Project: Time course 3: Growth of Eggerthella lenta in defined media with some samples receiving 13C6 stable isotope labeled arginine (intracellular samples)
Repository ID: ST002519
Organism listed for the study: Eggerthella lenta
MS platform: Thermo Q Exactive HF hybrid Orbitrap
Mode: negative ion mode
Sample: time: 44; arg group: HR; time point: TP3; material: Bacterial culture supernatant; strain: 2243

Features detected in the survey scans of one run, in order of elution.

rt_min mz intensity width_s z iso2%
7.37 101.914 1.9e4 9 - -
7.37 195.914 1.7e4 25 - -
7.37 126.031 1.7e4 32 - -
7.38 115.897 1.8e5 3 - -
7.38 100.914 1.5e5 3 - -
7.38 118.927 1.2e5 30 - -
7.38 100.926 7.5e4 32 - -
7.38 100.930 6.5e4 15 - -
7.38 116.904 6.0e4 6 - -
7.38 116.951 5.0e4 7 - -
7.38 274.891 4.2e4 19 - -
7.38 133.924 3.2e4 31 - -
7.38 275.888 2.1e4 17 - -
7.38 238.870 2.0e4 20 - -
7.38 297.970 1.6e4 4 - -
7.38 239.872 1.5e4 15 - -
7.40 100.930 6.5e4 22 - -
7.40 200.851 2.0e4 22 - -
7.40 116.273 1.5e4 6 - -
7.41 315.834 2.9e4 8 - -
7.41 386.842 1.5e4 12 - -
7.42 61.980 1.9e4 21 - -
7.42 144.943 1.6e4 11 - -
7.43 257.819 8.5e4 11 - -
7.43 115.916 7.9e4 9 - -
7.43 255.822 7.6e4 9 - -
7.43 155.866 5.1e4 11 - -
7.43 229.901 4.7e4 11 - -
7.43 202.858 1.5e4 11 - -
7.44 132.923 2.2e5 17 - -
7.44 312.836 1.6e5 12 1 7
7.44 100.952 1.3e5 6 - -
7.44 115.926 1.0e5 11 - -
7.44 153.869 9.3e4 13 - -
7.44 265.851 6.8e4 12 - -
7.44 144.930 6.3e4 11 - -
7.44 234.820 4.7e4 9 - -
7.44 219.845 4.4e4 11 - -
7.44 256.847 3.1e4 21 - -
7.44 171.832 2.8e4 11 - -
7.44 295.831 2.3e4 4 - -
7.44 317.831 1.7e4 6 - -
7.45 335.891 1.5e5 13 1 -
7.45 134.865 6.3e4 11 - -
7.45 100.938 6.2e4 11 - -
7.45 169.834 4.7e4 10 - -
7.45 167.837 4.5e4 10 - -
7.45 119.908 4.2e4 11 - -
7.45 403.879 3.4e4 11 - -
7.45 259.816 2.6e4 8 - -
7.45 194.856 1.6e4 12 - -
7.47 168.836 1.8e4 11 - -
7.48 119.924 2.7e4 18 - -
7.48 261.851 1.9e4 8 - -
7.48 154.869 1.6e4 8 - -
7.49 285.909 1.4e5 14 - -
7.49 239.903 1.1e5 13 - -
7.49 144.955 1.1e5 18 1 -
7.49 115.917 7.6e4 6 - -
7.49 116.952 6.3e4 15 - -
7.49 144.917 5.8e4 14 - -
7.49 119.054 4.7e4 40 - -
7.49 171.911 4.0e4 17 - -
7.49 196.903 3.7e4 30 - -
7.49 117.042 3.4e4 6 - -
7.49 311.834 2.8e4 14 - -
7.49 128.062 2.2e4 30 - -
7.49 130.929 1.6e4 16 - -
7.49 170.871 1.5e4 11 - -
7.49 211.886 1.5e4 11 - -
7.50 194.924 3.8e4 13 - -
7.51 421.884 1.5e4 6 - -
7.52 115.916 7.8e4 14 - -
7.52 90.988 3.2e4 14 - -
7.54 102.957 4.9e4 11 - -
7.54 144.894 4.6e4 9 - -
7.54 201.906 4.5e4 12 - -
7.54 144.918 4.2e4 4 - -
7.54 260.916 3.5e4 13 - -
7.54 102.938 3.4e4 6 - -
7.54 240.871 3.3e4 7 - -
7.54 237.871 2.8e4 6 - -
7.54 174.956 2.4e4 22 - -
7.54 134.924 2.3e4 20 - -
7.54 242.873 2.1e4 9 - -
7.54 257.914 2.0e4 24 - -
7.54 310.842 1.8e4 12 - -
7.54 338.859 1.8e4 12 - -
7.54 119.023 1.7e4 18 - -
7.54 82.972 1.5e4 11 - -
7.54 317.881 1.5e4 7 - -
7.54 236.929 1.5e4 25 - -
7.55 114.934 1.9e5 32 - -
7.55 132.868 1.1e5 10 - -
7.55 115.899 8.2e4 9 - -
7.55 164.957 3.4e4 11 - -
7.55 136.863 3.1e4 11 - -
7.55 83.931 2.2e4 7 - -
7.55 182.897 2.0e4 13 - -
7.55 234.872 2.0e4 18 - -
7.55 174.887 1.8e4 25 - -
7.56 195.906 1.3e5 30 1 -
7.56 96.970 8.2e4 10 - -
7.56 184.916 6.6e4 21 - -
7.56 353.896 3.5e4 8 - -
7.56 142.982 3.0e4 19 - -
7.56 119.947 2.9e4 6 - -
7.56 328.904 2.8e4 12 - -
7.56 207.919 2.4e4 13 - -
7.56 98.972 2.2e4 27 - -
7.56 299.919 2.2e4 9 - -
7.56 375.879 1.6e4 12 - -
7.56 144.977 1.5e4 13 - -
7.57 129.976 1.2e5 11 - -
7.57 258.916 7.1e4 14 - -
7.57 144.934 2.1e4 20 - -
7.57 208.935 1.6e4 4 - -
7.58 326.903 5.2e4 11 - -
7.58 218.963 3.7e4 4 - -
7.58 272.883 3.5e4 3 - -
7.58 264.935 1.5e4 20 - -
7.60 172.958 9.0e4 4 - -
7.60 394.891 6.4e4 4 - -
7.60 320.891 2.2e4 6 - -
7.60 332.922 1.6e4 8 - -
7.60 197.963 1.6e4 4 - -
7.61 371.901 2.0e4 4 - -
7.61 306.919 1.8e4 4 - -
7.61 278.026 1.7e4 4 - -
7.61 468.897 1.6e4 5 - -
7.61 252.904 1.6e4 10 - -
7.62 146.046 5.0e4 24 - -
7.62 129.019 4.7e4 53 - -
7.62 316.042 4.6e4 4 - -
7.62 100.937 3.0e4 19 - -
7.62 128.062 2.3e4 42 - -
7.62 520.004 1.8e4 8 - -
7.62 250.965 1.7e4 9 - -
7.62 410.862 1.5e4 4 - -
7.63 116.072 1.9e5 3 - -
7.63 73.030 6.9e4 15 - -
7.63 133.067 5.2e4 29 - -
7.63 248.054 4.2e4 6 - -
7.63 384.029 2.0e4 8 - -
7.63 184.890 1.7e4 11 - -
7.63 452.017 1.7e4 7 - -
7.63 128.008 1.7e4 19 - -
7.63 100.940 1.5e4 9 - -
7.64 112.980 4.5e4 5 - -
7.64 655.980 1.5e4 6 - -
7.68 656.886 2.1e5 6 1 -
7.68 724.874 1.5e5 6 1 -
7.68 792.861 1.2e5 6 1 -
7.68 690.881 7.0e4 5 - -
7.68 758.868 6.2e4 5 - -
7.68 860.849 5.7e4 4 - -
7.68 826.856 4.8e4 3 - -
7.68 622.892 4.7e4 4 - -
7.68 84.991 3.1e4 3 - -
7.68 100.938 3.0e4 9 - -
7.68 725.375 2.0e4 4 2 -
7.68 128.929 1.6e4 8 - -
7.69 215.997 1.6e5 6 - -
7.69 115.943 1.3e5 8 - -
7.69 188.057 1.3e5 8 - -
7.69 102.932 1.2e5 28 - -
7.69 100.952 8.0e4 8 - -
7.69 189.060 7.0e4 8 - -
7.69 95.976 3.0e4 9 - -
7.69 216.997 2.3e4 3 - -
7.69 92.026 1.7e4 12 - -
7.69 156.030 1.5e4 29 - -
7.70 172.007 9.0e4 5 - -
7.70 100.916 3.8e4 7 - -
7.70 691.382 2.4e4 4 - -
7.70 164.035 1.6e4 31 - -
7.70 128.010 1.6e4 9 - -
7.71 112.963 1.2e5 4 - -
7.71 376.058 1.2e5 3 1 -
7.71 332.068 8.0e4 3 - -
7.71 378.073 7.9e4 4 - -
7.71 260.994 4.7e4 5 - -
7.71 222.119 3.4e4 9 - -
7.71 184.059 2.9e4 8 - -
7.71 447.131 2.9e4 3 - -
7.71 307.000 2.3e4 3 - -
7.71 187.072 1.8e4 8 - -
7.71 207.051 1.7e4 30 - -
7.73 114.056 1.0e5 6 - -
7.73 330.052 9.6e4 3 - -
7.73 198.994 7.9e4 6 - -
7.73 445.116 5.7e4 3 - -
7.73 171.932 5.2e4 23 - -
7.73 374.042 4.6e4 3 - -
7.73 91.020 4.2e4 6 - -
7.73 181.072 4.2e4 4 - -
7.73 131.071 4.1e4 19 - -
7.73 328.037 3.8e4 3 - -
7.73 289.957 3.6e4 8 - -
7.73 175.925 3.2e4 31 - -
7.73 103.920 3.0e4 3 - -
7.73 386.940 2.3e4 8 - -
7.73 287.956 2.2e4 6 - -
7.73 209.067 1.9e4 6 - -
7.73 286.958 1.8e4 6 - -
7.73 101.024 1.7e4 9 - -
7.73 288.958 1.5e4 7 - -
7.73 87.925 1.5e4 4 - -
7.74 129.976 1.2e5 3 - -
7.74 130.937 1.9e4 12 - -
7.74 283.958 1.6e4 6 - -
7.75 174.926 1.1e5 34 1 -
7.75 202.935 1.7e4 5 - -
7.76 130.051 1.9e5 11 - -
7.76 119.035 7.0e4 26 - -
7.76 75.009 5.7e4 52 - -
7.76 306.919 2.7e4 7 - -
7.76 333.938 2.7e4 8 - -
7.76 320.891 2.6e4 13 - -
7.76 342.873 2.2e4 7 - -
7.76 265.951 1.9e4 8 - -
7.76 410.861 1.9e4 9 - -
7.76 401.926 1.8e4 7 - -
7.76 332.922 1.7e4 12 - -
7.76 165.023 1.5e4 27 - -
7.76 116.058 1.5e4 47 - -
7.77 394.891 9.8e4 10 1 22
7.77 100.926 5.2e4 32 - -
7.77 121.029 4.8e4 8 - -
7.77 462.879 3.2e4 11 - -
7.77 252.904 2.4e4 26 - -
7.77 400.910 1.8e4 11 - -
7.79 172.958 2.8e4 12 - -
7.79 238.932 2.0e4 12 - -
7.79 145.931 1.7e4 11 - -
7.79 146.082 1.5e4 5 - -
7.80 130.051 1.5e5 6 - -
7.80 144.917 2.2e4 12 - -
7.81 115.916 4.2e4 22 - -
7.82 146.939 1.8e5 8 - -
7.83 326.904 8.9e4 26 1 -
7.83 184.916 7.8e4 25 - -
7.83 219.992 6.6e4 3 - -
7.83 197.963 6.0e4 25 - -
7.83 91.019 5.3e4 16 - -
7.83 115.925 4.5e4 21 - -
7.83 259.996 3.8e4 4 - -
7.83 144.930 2.6e4 25 - -
7.83 243.006 2.4e4 4 - -
7.83 236.953 1.8e4 20 - -
7.83 218.964 1.7e4 10 - -
7.85 175.018 1.4e5 4 - -
7.88 91.020 5.1e4 4 - -
7.88 104.035 4.8e4 13 - -
7.89 115.944 8.7e4 4 - -
7.91 115.899 7.8e4 8 - -
7.91 144.893 3.9e4 12 - -
7.93 195.906 5.4e4 26 - -
7.93 174.887 1.8e4 31 - -
7.93 148.919 1.5e4 28 - -
7.94 163.897 1.3e5 25 - -
7.94 115.897 9.4e4 8 - -
7.94 100.914 4.4e4 12 - -
7.94 116.905 3.8e4 22 - -
7.94 200.859 3.1e4 20 - -
7.94 194.924 3.0e4 21 - -
7.94 188.933 2.7e4 29 - -
7.94 328.904 2.7e4 25 - -
7.94 256.846 2.6e4 21 - -
7.94 144.918 2.1e4 4 - -
7.94 196.903 2.1e4 13 - -
7.94 104.954 2.1e4 25 - -
7.96 146.939 2.1e5 21 - -
7.96 130.051 1.6e5 7 - -
7.96 199.969 9.6e4 3 - -
7.96 223.909 9.5e4 25 - -
7.96 115.943 9.4e4 9 - -
7.96 258.916 9.3e4 25 - -
7.96 201.906 7.1e4 22 - -
7.96 118.927 6.3e4 60 - -
7.96 312.836 5.5e4 23 - -
7.96 135.895 5.2e4 19 - -
7.96 165.894 4.4e4 25 - -
7.96 335.891 4.3e4 21 - -
7.96 183.934 1.8e4 17 - -
7.97 116.952 3.5e4 16 - -
7.97 285.909 3.4e4 22 - -
7.97 132.900 2.4e4 18 - -
7.97 164.898 1.9e4 15 - -
7.97 178.903 1.8e4 25 - -
7.97 403.879 1.8e4 12 - -
7.97 185.911 1.6e4 19 - -
7.97 142.982 1.5e4 17 - -
7.98 100.936 3.9e4 4 - -
7.98 192.900 2.5e4 16 - -
7.98 100.939 1.8e4 9 - -
7.98 189.921 1.5e4 27 - -
7.99 275.880 1.9e4 17 - -
8.03 130.051 1.4e5 6 - -
8.03 224.909 2.0e4 23 - -
8.03 187.109 1.9e4 4 - -
8.03 259.130 1.5e4 3 - -
8.04 102.020 1.4e5 15 - -
8.04 177.903 1.1e5 25 - -
8.04 233.971 3.0e4 3 - -
8.04 196.895 2.2e4 10 - -
8.04 192.911 2.1e4 23 - -
8.04 101.981 2.0e4 9 - -
8.04 221.135 1.9e4 3 - -
8.04 148.970 1.8e4 22 - -
8.05 154.966 1.3e5 3 - -
8.05 118.924 9.5e4 26 - -
8.05 273.891 7.3e4 24 1 -
8.05 160.936 6.0e4 22 - -
8.05 215.877 5.7e4 15 - -
8.05 229.901 5.4e4 22 - -
8.05 119.908 4.2e4 20 - -
8.05 294.831 3.0e4 14 - -
8.05 199.851 2.9e4 18 - -
8.05 239.903 2.6e4 18 - -
8.05 325.862 2.4e4 14 - -
8.05 159.939 2.2e4 17 - -
8.05 367.907 2.0e4 10 - -
8.05 146.998 1.9e4 23 - -
8.05 61.998 1.8e4 6 - -
8.05 225.898 1.7e4 23 - -
8.05 313.837 1.6e4 16 - -
8.05 238.870 1.6e4 21 - -
8.05 121.905 1.6e4 9 - -
8.05 189.932 1.5e4 24 - -
8.05 237.871 1.5e4 10 - -
8.05 233.155 1.5e4 28 - -
8.06 136.892 1.5e5 18 - -
8.06 115.899 7.3e4 10 - -
8.06 161.914 4.5e4 15 - -
8.10 257.819 3.0e4 8 - -
8.10 115.917 2.5e4 6 - -
8.10 386.842 2.0e4 12 - -
8.10 183.974 2.0e4 4 - -
8.10 346.994 1.8e4 5 - -
8.10 169.834 1.7e4 4 - -
8.10 187.861 1.6e4 9 - -
8.10 408.824 1.6e4 19 - -
8.11 129.976 1.8e5 3 - -
8.11 115.944 7.8e4 14 - -
8.11 134.865 5.1e4 25 - -
8.11 207.931 3.4e4 33 1 -
8.12 102.020 1.2e5 4 - -
8.12 132.868 7.6e4 25 - -
8.12 192.929 6.9e4 25 - -
8.12 102.957 5.2e4 26 - -
8.14 119.947 7.4e4 23 - -
8.14 180.900 3.8e4 23 - -
8.14 207.919 3.6e4 16 - -
8.14 115.926 3.5e4 4 - -
8.14 153.869 2.5e4 9 - -
8.14 260.916 2.5e4 24 - -
8.14 137.892 2.0e4 18 - -
8.14 136.863 2.0e4 25 - -
8.15 213.880 1.4e5 15 - -
8.15 121.944 2.8e4 23 - -
8.15 255.822 2.7e4 8 - -
8.15 265.851 2.3e4 15 - -
8.15 315.834 2.1e4 9 - -
8.15 267.848 1.7e4 15 - -
8.15 170.871 1.5e4 18 - -
8.16 118.933 2.0e4 41 - -
8.16 240.871 1.9e4 22 - -
8.16 234.872 1.5e4 3 - -
8.17 296.961 2.7e4 8 - -
8.19 231.865 7.7e4 4 - -
8.19 325.956 2.1e4 8 - -
8.20 409.079 1.8e5 4 1 -
8.20 240.021 1.6e5 4 - -
8.20 119.048 1.4e5 3 - -
8.20 325.998 6.2e4 5 - -
8.20 262.973 5.9e4 7 - -
8.20 288.026 3.8e4 4 - -
8.20 332.032 3.7e4 4 - -
8.20 178.018 3.4e4 4 - -
8.20 359.016 3.3e4 5 - -
8.20 144.046 3.0e4 10 - -
8.20 173.093 2.9e4 5 - -
8.20 202.013 2.9e4 7 - -
8.20 293.176 2.8e4 5 - -
8.20 191.020 2.3e4 5 - -
8.20 468.119 2.2e4 4 - -
8.20 293.029 2.0e4 5 - -
8.20 64.746 1.7e4 4 - -
8.20 72.993 1.5e4 8 - -
8.21 188.942 2.0e5 7 1 -
8.21 173.986 1.9e5 5 - -
8.21 327.079 1.8e5 5 1 -
8.21 254.026 1.4e5 8 - -
8.21 304.985 1.4e5 5 1 -
8.21 114.934 1.4e5 41 - -
8.21 176.010 1.3e5 8 - -
8.21 378.038 1.3e5 4 - -
8.21 178.110 1.3e5 3 - -
8.21 181.093 1.2e5 5 - -
